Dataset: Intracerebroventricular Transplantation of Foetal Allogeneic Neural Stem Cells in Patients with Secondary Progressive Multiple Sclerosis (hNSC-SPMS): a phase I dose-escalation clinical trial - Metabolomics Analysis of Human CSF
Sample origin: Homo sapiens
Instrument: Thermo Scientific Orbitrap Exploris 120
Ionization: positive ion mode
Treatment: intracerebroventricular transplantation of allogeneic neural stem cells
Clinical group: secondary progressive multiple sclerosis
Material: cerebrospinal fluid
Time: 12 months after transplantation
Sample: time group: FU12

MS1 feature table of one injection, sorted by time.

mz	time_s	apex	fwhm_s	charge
303.305	170	4.1e4	2	-
721.185	171	4.4e5	3	1
905.080	171	1.8e5	2	1
651.125	171	1.7e5	1	-
768.118	171	1.1e5	2	1
79.029	171	8.3e4	7	-
695.096	171	8.2e4	2	-
637.128	171	6.3e4	3	-
729.122	171	6.1e4	2	-
339.158	171	4.5e4	1	-
122.097	171	4.5e4	3	-
438.379	171	3.9e5	1	1
716.230	171	3.5e5	2	1
394.353	171	3.1e5	3	1
861.205	171	2.6e5	2	1
878.284	171	1.8e5	1	-
727.123	171	1.4e5	2	-
350.327	171	1.1e5	1	-
881.283	171	1.0e5	1	-
311.256	171	9.5e4	1	-
145.979	171	7.4e4	2	-
780.192	171	7.0e4	2	-
150.128	171	6.3e4	4	-
247.167	171	3.0e5	4	-
103.956	171	2.0e5	4	-
876.268	171	1.0e5	2	1
873.180	171	1.3e5	2	1
308.026	172	3.8e5	3	-
375.095	172	6.3e5	2	-
630.118	172	5.8e5	2	-
584.111	172	3.5e5	2	-
73.046	172	2.8e5	2	-
299.079	172	2.7e5	3	-
389.112	172	2.2e5	3	-
139.908	172	1.8e5	2	-
267.000	172	1.7e5	2	-
300.061	172	1.5e5	2	-
357.067	172	7.5e5	2	-
281.052	172	7.5e5	2	-
177.040	172	7.1e5	2	-
545.109	172	5.6e5	2	-
322.078	172	5.3e5	2	-
617.091	172	4.9e5	1	-
546.105	172	3.8e5	1	-
818.214	172	3.4e5	5	-
568.192	172	3.4e5	2	-
543.102	173	4.8e5	2	-
298.082	173	4.4e5	2	-
695.106	173	2.1e5	1	-
111.020	173	1.8e5	3	-
151.042	173	1.7e5	1	-
541.144	173	3.5e5	3	-
147.066	173	1.7e5	3	-
877.189	173	7.7e5	2	1
315.093	173	4.8e5	2	-
608.877	173	2.7e5	16	-
147.064	173	2.4e5	2	-
709.149	173	7.7e5	1	1
711.127	173	4.0e5	1	-
871.182	173	3.7e5	2	1
540.125	173	3.2e5	2	-
472.902	173	2.6e5	2	-
709.168	173	2.0e5	1	-
79.029	173	1.5e5	3	-
80.050	174	4.3e5	2	-
121.966	174	2.5e5	2	-
147.984	174	1.2e5	1	-
69.045	174	9.3e4	1	-
451.340	174	2.8e5	1	-
727.123	174	2.8e5	1	-
540.890	174	2.5e5	2	-
113.071	174	2.4e5	1	-
708.170	174	2.4e5	1	-
420.885	174	1.9e5	8	-
676.865	174	1.1e5	1	-
624.847	174	9.3e4	3	-
817.214	174	5.2e5	5	-
216.923	174	3.6e5	9	-
352.898	174	1.7e5	8	-
488.873	174	1.3e5	8	-
80.948	174	5.9e4	1	-
744.852	174	5.7e4	1	-
406.953	174	4.7e4	1	-
634.876	174	4.0e5	15	1
770.851	174	2.3e5	8	-
218.920	174	1.1e5	9	-
736.857	174	5.6e4	2	-
432.918	174	5.1e4	8	-
811.669	174	4.1e4	4	-
437.193	175	6.4e4	1	-
354.895	175	4.7e4	8	-
683.544	175	4.1e5	2	1
421.254	175	3.4e5	2	1
358.244	175	1.9e5	2	1
234.132	175	1.7e5	2	-
239.237	175	1.6e5	2	-
770.437	175	9.1e4	2	1
489.241	175	5.2e4	1	-
523.383	175	4.1e4	1	-
140.068	176	3.0e5	3	-
447.100	176	1.3e5	2	-
651.125	176	6.6e4	2	1
785.147	176	6.1e5	1	1
124.087	176	4.6e5	1	-
83.060	176	2.9e5	1	-
727.123	176	2.7e5	2	1
780.191	176	9.2e4	1	-
308.026	176	5.0e4	3	-
780.552	176	4.1e4	4	-
669.156	176	4.1e5	2	1
121.966	176	3.1e5	1	-
635.130	176	2.7e5	2	1
731.131	176	2.5e5	1	1
917.153	176	2.4e5	3	1
429.089	176	1.2e5	2	1
412.093	176	7.5e4	4	-
726.123	176	6.6e4	2	-
810.599	176	4.6e4	5	-
544.109	176	4.3e4	2	-
373.081	176	3.9e4	5	-
426.218	177	3.1e5	22	-
355.282	177	2.5e5	2	1
732.225	177	2.4e5	2	1
480.157	177	2.2e5	11	1
558.169	177	1.6e5	3	-
877.189	177	1.6e5	2	1
878.284	177	1.5e5	2	1
876.267	177	8.1e4	2	1
905.080	177	4.5e4	2	1
598.148	177	4.1e4	1	-
582.208	177	3.0e5	4	1
912.198	177	1.5e5	4	-
913.198	177	1.5e5	3	-
69.045	177	1.3e5	6	-
105.954	177	1.1e5	6	-
88.112	177	7.2e4	7	-
422.882	177	5.7e4	8	-
474.940	177	5.7e4	7	-
466.128	177	5.0e4	3	-
630.193	177	4.7e4	1	-
413.091	177	4.3e4	7	-
923.194	177	4.0e4	2	1
536.166	177	3.9e4	7	-
540.890	177	2.9e5	7	-
123.964	177	2.5e5	6	-
411.094	177	2.3e5	15	-
781.188	177	2.2e5	4	1
130.159	177	1.5e5	22	-
635.149	177	1.1e5	7	1
154.990	177	9.1e4	22	-
363.930	177	8.5e4	8	-
499.905	177	7.9e4	8	-
217.105	177	7.7e4	22	-
581.114	177	7.6e4	2	-
228.956	177	7.0e4	9	-
184.986	177	6.5e4	7	-
147.977	177	4.5e4	6	-
423.308	177	4.3e4	1	-
158.165	177	4.1e4	1	-
124.087	177	5.8e5	1	-
113.071	177	5.8e5	1	-
99.055	177	5.7e5	2	-
83.060	177	4.5e5	1	-
708.170	177	2.9e5	7	1
871.181	177	2.2e5	2	1
103.955	177	1.8e5	5	-
101.071	177	9.2e4	1	-
88.076	177	8.1e4	6	-
125.071	177	6.5e4	1	-
376.319	177	5.3e4	4	-
367.245	177	3.9e4	4	-
840.158	178	1.3e5	2	-
776.232	178	1.0e5	3	1
914.196	178	8.9e4	5	1
150.128	178	5.8e4	22	-
75.100	178	5.6e4	7	-
633.456	178	4.6e4	2	-
841.158	178	1.2e5	2	1
438.288	178	7.2e4	2	2
619.099	178	7.0e5	1	1
707.170	178	4.9e5	7	-
799.162	178	4.3e5	4	1
614.143	178	3.4e5	1	1
147.984	178	1.9e5	19	-
794.207	178	1.5e5	4	-
174.128	178	1.5e5	22	-
796.205	178	1.4e5	4	-
597.117	178	9.5e4	2	1
704.212	178	9.4e4	2	1
584.474	178	6.0e4	2	-
431.068	178	4.2e4	2	-
83.060	178	2.7e5	1	-
575.106	178	1.6e5	6	1
687.167	178	1.3e5	2	1
589.429	178	1.2e5	4	1
744.853	178	8.3e4	7	-
100.076	178	6.4e4	13	-
80.050	179	7.5e5	22	1
98.512	179	2.1e5	22	-
100.112	179	6.7e4	22	-
